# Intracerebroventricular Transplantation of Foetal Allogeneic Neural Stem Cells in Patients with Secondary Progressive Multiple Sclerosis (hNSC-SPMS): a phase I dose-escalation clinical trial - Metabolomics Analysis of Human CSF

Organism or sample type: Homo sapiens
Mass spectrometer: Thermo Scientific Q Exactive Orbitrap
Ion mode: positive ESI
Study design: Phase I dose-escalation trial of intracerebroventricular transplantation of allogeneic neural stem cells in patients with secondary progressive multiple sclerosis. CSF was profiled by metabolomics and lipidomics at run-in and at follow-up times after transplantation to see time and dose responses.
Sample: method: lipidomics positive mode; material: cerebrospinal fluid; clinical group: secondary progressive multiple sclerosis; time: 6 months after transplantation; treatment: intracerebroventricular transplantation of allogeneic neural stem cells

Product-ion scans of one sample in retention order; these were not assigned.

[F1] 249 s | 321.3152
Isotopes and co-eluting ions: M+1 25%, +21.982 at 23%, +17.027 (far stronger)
61.6274  0.900
77.2552  0.906
82.7145  0.981
91.4413  0.899
92.6194  1.000
254.9881  0.899
318.0178  0.983

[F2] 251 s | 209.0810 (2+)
107.0498  0.091
135.0805  1.000
149.0234  0.236
167.0553  0.104

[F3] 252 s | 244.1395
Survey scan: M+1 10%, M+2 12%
101.0094  0.093
119.0192  1.000
130.8413  0.073
137.0296  0.547
142.0349  0.481
145.1599  0.076
160.0455  0.242
161.0661  0.642
179.0764  0.422
225.8176  0.068

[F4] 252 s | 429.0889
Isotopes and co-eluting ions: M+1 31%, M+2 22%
59.9070  0.497
91.0580  0.842
167.0565  0.829
177.1703  0.475
206.8799  0.467
359.0270  1.000

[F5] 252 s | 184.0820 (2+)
59.3570  0.029
85.2145  0.035
101.0090  0.058
112.3597  0.032
119.0192  1.000
137.0295  0.580
142.0350  0.399
160.0457  0.171
161.0663  0.083
162.6375  0.037
179.0769  0.086
194.1179  0.038

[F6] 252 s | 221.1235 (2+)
50.3733  0.638
54.4411  0.626
59.9258  0.687
60.6461  0.735
62.7290  0.864
89.8467  1.000
98.7721  0.817
106.0953  0.937
106.1088  0.838
126.1743  0.804
145.2643  0.951
184.7283  0.752

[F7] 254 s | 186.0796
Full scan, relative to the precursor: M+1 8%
77.0000  0.175
115.9887  0.186
121.0165  1.000
139.0272  0.609
144.0324  0.348

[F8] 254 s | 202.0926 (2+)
53.3175  0.034
62.5657  0.041
76.7882  0.040
119.0193  0.102
130.5038  0.044
136.0452  0.053
137.0296  0.059
142.0350  0.212
144.7966  0.047
160.0454  1.000
178.0562  0.658
198.9378  0.045

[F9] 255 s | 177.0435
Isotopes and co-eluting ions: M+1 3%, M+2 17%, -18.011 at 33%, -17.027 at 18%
53.0168  0.710
55.9764  0.714
59.9774  0.744
147.8953  0.965
175.1561  1.000

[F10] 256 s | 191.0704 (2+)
57.0343  0.032
107.0495  0.035
111.3230  0.021
121.0288  0.043
128.8631  0.022
135.0806  0.245
149.0234  1.000
167.0553  0.132
181.3884  0.024

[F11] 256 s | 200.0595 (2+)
59.3861  0.084
66.1835  0.094
72.4461  0.088
74.2800  0.092
98.9759  0.641
116.1071  0.137
116.9862  0.968
122.1685  0.115
134.9966  1.000
153.0072  0.280
153.9674  0.112
176.9828  0.301

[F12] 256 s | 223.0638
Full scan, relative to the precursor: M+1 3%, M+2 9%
50.9482  0.144
176.1699  0.172
199.0604  0.176
223.0646  1.000

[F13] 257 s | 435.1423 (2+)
61.5865  0.474
65.0307  0.469
77.0975  0.528
88.2633  0.479
106.8123  0.521
115.0684  0.605
127.2394  0.526
139.3053  0.498
220.3941  0.565
361.1505  0.833
373.8366  0.634
393.4322  0.603
399.1621  1.000

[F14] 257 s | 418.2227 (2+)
50.0888  0.070
59.1575  0.078
60.9561  0.076
75.8869  0.089
115.0227  0.097
117.0549  0.235
135.0807  0.481
173.0963  0.176
191.1066  1.000
209.1178  0.448
376.5526  0.101

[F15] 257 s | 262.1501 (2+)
50.6702  0.054
61.8037  0.049
77.2829  0.050
93.8953  0.052
136.0457  0.067
141.5155  0.057
142.0351  0.139
160.0454  1.000
167.3132  0.055
178.0558  0.575

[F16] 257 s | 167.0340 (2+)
50.3071  0.031
54.0830  0.034
55.6113  0.028
67.4237  0.041
71.3369  0.030
85.6689  0.035
88.2486  0.038
121.5307  0.036
135.7345  0.032
149.0234  1.000

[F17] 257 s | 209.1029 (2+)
107.0496  0.067
135.0805  1.000
149.0234  0.251
167.0553  0.105

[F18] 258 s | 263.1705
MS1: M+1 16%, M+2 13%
59.9084  0.036
101.0091  0.086
119.0192  1.000
137.0296  0.601
161.0416  0.267
161.0659  0.970
168.1303  0.042
175.1460  0.044
179.0517  0.082
179.0761  0.865
203.1114  0.048

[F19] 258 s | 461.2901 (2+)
51.5765  0.246
56.4366  0.227
66.4681  0.207
83.0532  0.247
124.5557  0.306
135.0804  0.812
209.1170  1.000

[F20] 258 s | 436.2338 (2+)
55.6562  0.036
63.7809  0.044
91.2967  0.037
92.1621  0.049
103.5230  0.041
108.0910  0.042
117.0548  0.063
135.0806  0.366
145.6185  0.038
209.1173  1.000
215.3683  0.044
222.9165  0.040
288.6013  0.049
321.8319  0.041

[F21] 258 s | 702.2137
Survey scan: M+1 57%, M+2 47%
52.6725  0.660
59.8849  0.683
66.2299  0.720
156.6510  0.843
242.1266  0.903
286.3685  1.000

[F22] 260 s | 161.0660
55.0159  0.959
63.5735  0.884
84.1747  0.864
111.1609  0.973
113.9454  1.000

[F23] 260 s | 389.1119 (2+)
56.0986  0.646
62.7750  0.744
65.6903  0.696
69.4353  0.706
105.6071  0.753
195.8845  0.779
219.1105  0.819
250.0977  0.754
298.4739  0.706
330.1236  1.000
354.8206  0.848

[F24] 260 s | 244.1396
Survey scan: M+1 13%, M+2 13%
119.0192  0.987
137.0296  0.728
142.0352  0.717
160.0453  0.335
161.0432  0.071
161.0660  1.000
179.0522  0.073
179.0766  0.817
184.0816  0.085
223.8980  0.048

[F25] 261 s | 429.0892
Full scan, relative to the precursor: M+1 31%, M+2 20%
79.0497  0.650
91.0580  1.000
352.1424  0.729
359.0301  0.868

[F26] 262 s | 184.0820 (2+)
50.4595  0.029
50.6629  0.026
53.0925  0.033
62.9755  0.029
72.1859  0.037
101.0089  0.074
116.8932  0.034
119.0192  1.000
120.2025  0.034
137.0295  0.825
142.0349  0.447
160.0454  0.239
161.0407  0.052
161.0657  0.134
179.0516  0.046
179.0765  0.127

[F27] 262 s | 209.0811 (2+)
107.0496  0.083
135.0805  1.000
149.0234  0.258
167.0557  0.105

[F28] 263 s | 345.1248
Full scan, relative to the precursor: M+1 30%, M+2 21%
78.9591  0.100
80.0775  0.093
84.1052  0.092
103.1247  0.093
243.0186  0.116
261.0308  1.000
285.2013  0.111

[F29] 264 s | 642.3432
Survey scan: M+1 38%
63.8982  0.843
162.0853  0.903
329.7131  0.728
443.6519  0.886
458.9829  1.000
593.7523  0.936

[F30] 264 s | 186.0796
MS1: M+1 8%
53.0120  0.187
56.9853  0.219
64.0231  0.194
66.8829  0.230
121.0167  1.000
139.0270  0.667
144.0327  0.568
162.0428  0.316
170.8114  0.231

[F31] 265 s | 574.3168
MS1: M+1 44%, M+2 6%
55.0396  0.615
64.0045  0.684
81.9816  0.688
97.0765  0.906
229.1256  1.000
264.1107  0.850
277.0579  0.855
303.7796  0.902

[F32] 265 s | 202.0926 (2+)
51.5866  0.034
58.1136  0.038
58.9712  0.030
61.8714  0.040
70.0021  0.039
78.3031  0.034
118.0352  0.039
119.0192  0.088
120.5193  0.039
132.7698  0.041
136.0460  0.092
137.0292  0.048
142.0351  0.173
158.6706  0.041
160.0455  1.000
178.0560  0.671

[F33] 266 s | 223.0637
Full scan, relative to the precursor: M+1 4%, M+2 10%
65.0149  0.210
65.6573  0.261
66.5807  0.203
78.1870  0.189
78.2466  0.194
90.5357  0.227
91.3057  0.212
96.7068  0.224
191.4952  0.213
223.0636  1.000

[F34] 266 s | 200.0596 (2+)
60.6341  0.074
75.5838  0.072
80.0759  0.077
87.1627  0.076
98.9758  0.754
114.9831  0.120
116.9863  0.998
134.9967  1.000
143.4304  0.088
153.0070  0.284
171.9774  0.105
176.9834  0.333
186.0663  0.084
193.0058  0.118

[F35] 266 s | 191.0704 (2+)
57.0343  0.020
59.5509  0.020
66.7257  0.022
72.3603  0.020
88.8313  0.021
99.5495  0.023
107.0499  0.065
135.0804  0.339
148.4196  0.022
149.0233  1.000
160.1117  0.021
167.0553  0.146
169.0356  0.044

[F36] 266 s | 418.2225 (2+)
60.4334  0.101
69.4920  0.094
79.1158  0.096
103.0814  0.117
117.0549  0.421
135.0804  0.559
173.0949  0.113
187.6088  0.105
191.1068  1.000
196.3685  0.097
209.1174  0.485
361.0767  0.133
400.3048  0.120

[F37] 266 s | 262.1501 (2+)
59.5361  0.052
60.4575  0.051
65.1910  0.051
79.0850  0.062
95.5456  0.063
120.0215  0.067
142.0355  0.166
150.0278  0.061
160.0455  1.000
178.0557  0.567
183.0398  0.060
209.1761  0.077

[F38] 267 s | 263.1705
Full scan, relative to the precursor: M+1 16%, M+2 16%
57.8995  0.030
82.8897  0.032
101.0092  0.037
119.0192  0.913
137.0296  0.604
143.0558  0.038
160.0451  0.042
161.0401  0.264
161.0659  1.000
165.8611  0.035
179.0522  0.149
179.0762  0.789

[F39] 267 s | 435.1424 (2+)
51.8803  0.630
52.5230  0.654
94.6722  0.719
152.8245  0.877
153.0816  0.754
190.9169  1.000
265.0539  0.769
361.1495  0.939
417.1727  0.969

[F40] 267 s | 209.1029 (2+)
107.0496  0.104
135.0805  1.000
149.0234  0.262
167.0555  0.102

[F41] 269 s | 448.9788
49.9998  0.734
53.9963  0.778
63.0024  0.886
245.7616  0.952
420.1255  1.000

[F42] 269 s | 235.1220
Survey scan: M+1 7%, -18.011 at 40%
54.3199  1.000
56.0597  0.768
67.9334  0.804

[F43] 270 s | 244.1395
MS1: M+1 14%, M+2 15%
56.0681  0.040
101.0089  0.094
101.9501  0.048
112.8868  0.045
119.0192  1.000
124.0254  0.050
137.0296  0.645
142.0349  0.534
160.0450  0.298
161.0416  0.088
161.0659  0.816
166.8829  0.044
179.0536  0.059
179.0762  0.822
184.0826  0.071

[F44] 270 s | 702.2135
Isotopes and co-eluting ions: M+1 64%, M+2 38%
135.0809  1.000
164.2150  0.884
204.8466  0.871
221.0720  0.836
337.4058  0.826

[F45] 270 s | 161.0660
58.0661  0.834
62.9106  0.629
80.2597  0.727
96.1183  0.811
98.3031  1.000

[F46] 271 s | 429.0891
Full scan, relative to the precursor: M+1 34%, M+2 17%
73.0474  0.861
91.0581  1.000
299.9608  0.872
340.3105  0.776
359.0281  0.883

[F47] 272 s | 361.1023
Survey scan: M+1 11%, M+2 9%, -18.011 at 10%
133.9499  0.654
149.8533  0.589
178.9185  0.600
277.0081  1.000

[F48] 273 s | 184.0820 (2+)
52.8276  0.024
68.6390  0.030
80.5354  0.027
80.6495  0.028
85.5577  0.030
86.0971  0.033
101.0093  0.065
101.1161  0.047
119.0192  1.000
137.0295  0.590
142.0350  0.395
145.4237  0.026
147.1221  0.029
149.5544  0.031
160.0458  0.177
160.9271  0.031
161.0662  0.110
174.7906  0.034
179.0522  0.047
179.0763  0.083

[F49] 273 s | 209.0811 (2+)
107.0494  0.075
135.0805  1.000
149.0234  0.241
167.0556  0.099

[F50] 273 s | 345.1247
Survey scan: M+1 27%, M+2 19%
63.0751  0.095
166.8770  0.099
200.9190  0.107
261.0304  1.000
285.3021  0.118
316.9954  0.134

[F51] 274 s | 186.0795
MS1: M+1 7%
58.8904  0.283
81.8915  0.292
120.1152  0.322
121.0167  1.000
139.0267  0.848
162.0429  0.431
